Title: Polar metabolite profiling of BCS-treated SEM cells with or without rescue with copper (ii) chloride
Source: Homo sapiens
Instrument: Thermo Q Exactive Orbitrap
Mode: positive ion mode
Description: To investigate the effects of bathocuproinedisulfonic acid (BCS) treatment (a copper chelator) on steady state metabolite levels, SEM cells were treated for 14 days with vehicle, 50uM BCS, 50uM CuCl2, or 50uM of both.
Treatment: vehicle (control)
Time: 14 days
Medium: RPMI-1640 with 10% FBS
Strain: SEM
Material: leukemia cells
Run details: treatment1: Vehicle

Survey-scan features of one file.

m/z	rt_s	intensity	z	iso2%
209.013	152	8.6e4	-	-
206.138	152	8.3e4	-	-
398.177	152	6.0e4	-	-
124.076	154	6.6e5	-	-
214.107	154	2.5e5	-	-
172.097	154	2.5e5	-	-
123.092	154	1.6e5	-	-
199.071	154	1.4e5	-	-
198.053	154	1.0e5	-	-
286.097	154	9.5e4	-	-
251.000	154	7.2e4	-	-
181.026	155	5.3e5	-	-
187.053	155	1.4e5	-	-
182.081	155	9.0e4	-	-
261.037	157	4.3e5	-	-
207.017	157	2.5e5	-	-
193.002	157	2.4e5	-	-
210.013	157	1.6e5	-	-
284.112	157	1.3e5	-	-
195.065	157	1.2e5	-	-
174.204	157	1.1e5	-	-
175.148	157	9.4e4	-	-
239.079	157	7.8e4	-	-
73.065	157	7.6e4	-	-
239.055	158	5.8e5	-	-
227.055	158	5.8e5	-	-
169.133	158	4.5e5	-	-
128.143	158	3.3e5	-	-
297.107	158	3.0e5	-	-
144.138	158	2.8e5	-	-
277.010	158	2.4e5	-	-
377.165	158	2.4e5	1	-
189.196	158	2.2e5	-	-
166.050	158	1.9e5	-	-
457.303	158	1.3e5	-	-
205.097	158	1.2e5	-	-
172.054	158	1.2e5	-	-
249.037	158	9.7e4	-	-
215.055	158	9.4e4	-	-
760.606	158	8.6e4	-	-
412.388	158	8.3e4	-	-
116.107	158	7.5e4	-	-
146.118	158	7.1e4	-	-
120.065	158	6.9e4	-	-
162.055	160	4.8e5	-	-
208.016	160	4.7e5	-	-
722.505	160	2.3e5	-	-
203.062	160	1.9e5	-	-
190.050	160	1.5e5	-	-
386.161	160	1.3e5	-	-
356.167	160	1.0e5	-	-
150.074	160	9.5e4	-	-
200.128	160	9.3e4	-	-
91.054	160	8.1e4	-	-
295.210	160	7.4e4	-	-
110.060	161	3.8e5	-	-
140.034	161	2.1e5	-	-
127.050	163	3.6e5	-	-
254.108	163	2.0e5	-	-
98.060	163	1.1e5	-	-
299.951	163	8.0e4	-	-
137.096	163	7.0e4	-	-
123.055	164	6.9e5	-	-
116.016	164	6.6e5	-	-
721.502	164	4.1e5	-	-
198.076	164	3.9e5	-	-
170.045	164	3.5e5	-	-
438.219	164	1.8e5	-	-
356.036	164	1.6e5	-	-
183.113	164	1.5e5	-	-
109.076	164	1.2e5	-	-
178.050	164	1.0e5	-	-
569.008	164	8.5e4	-	-
365.205	164	8.0e4	-	-
163.148	164	6.7e4	-	-
89.060	166	6.7e5	-	-
444.378	166	4.9e5	-	-
112.076	166	1.8e5	-	-
307.045	166	1.2e5	-	-
370.166	166	1.1e5	-	-
107.070	166	9.4e4	-	-
116.143	166	8.6e4	-	-
196.108	166	7.8e4	-	-
202.144	166	7.3e4	-	-
419.112	166	7.0e4	-	-
151.090	166	6.6e4	-	-
219.174	166	6.3e4	-	-
294.054	167	6.9e5	1	-
194.081	167	2.8e5	-	-
188.055	167	2.1e5	-	-
191.081	167	1.6e5	-	-
155.118	167	1.4e5	-	-
282.115	167	1.2e5	-	-
302.243	167	9.5e4	-	-
304.247	167	9.5e4	-	-
295.037	167	9.2e4	-	-
120.056	167	9.2e4	-	-
203.081	167	9.1e4	-	-
484.253	167	8.4e4	-	-
210.076	167	7.3e4	-	-
